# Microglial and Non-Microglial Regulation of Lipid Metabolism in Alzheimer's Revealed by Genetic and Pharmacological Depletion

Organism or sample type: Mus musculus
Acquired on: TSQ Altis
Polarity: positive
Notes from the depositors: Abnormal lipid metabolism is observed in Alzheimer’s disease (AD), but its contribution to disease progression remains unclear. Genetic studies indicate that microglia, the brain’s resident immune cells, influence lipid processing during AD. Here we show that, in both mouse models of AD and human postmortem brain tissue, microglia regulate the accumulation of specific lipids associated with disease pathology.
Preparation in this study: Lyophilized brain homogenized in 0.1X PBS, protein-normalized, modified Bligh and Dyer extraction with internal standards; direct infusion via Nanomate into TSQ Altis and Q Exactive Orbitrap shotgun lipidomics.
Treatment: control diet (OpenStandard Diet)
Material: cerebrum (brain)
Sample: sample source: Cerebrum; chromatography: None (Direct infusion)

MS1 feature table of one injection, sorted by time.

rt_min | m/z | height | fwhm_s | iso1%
0.02 | 730.3 | 5.0e5 | 3 | -
0.09 | 771.8 | 1.1e5 | 6 | -
0.11 | 638.7 | 1.1e5 | 6 | -
0.11 | 699.5 | 9.9e4 | 7 | -
0.12 | 733.0 | 1.4e5 | 5 | -
0.14 | 662.4 | 1.1e6 | 3 | 65
0.14 | 666.8 | 1.5e5 | 7 | -
0.14 | 724.8 | 8.9e4 | 6 | -
0.15 | 755.4 | 4.9e5 | 3 | -
0.16 | 746.3 | 4.0e5 | 5 | -
0.17 | 753.5 | 7.6e5 | 3 | -
0.17 | 752.6 | 2.0e5 | 11 | -
0.20 | 588.3 | 3.7e5 | 3 | -
0.20 | 638.0 | 9.7e4 | 9 | -
0.21 | 626.0 | 2.7e5 | 6 | -
0.21 | 717.0 | 1.3e5 | 7 | -
0.21 | 728.6 | 1.3e5 | 4 | -
0.22 | 639.7 | 1.1e5 | 6 | -
0.23 | 674.6 | 1.4e5 | 8 | -
0.23 | 597.7 | 1.3e5 | 7 | -
0.25 | 781.9 | 1.8e5 | 4 | -
0.25 | 747.7 | 8.1e4 | 7 | -
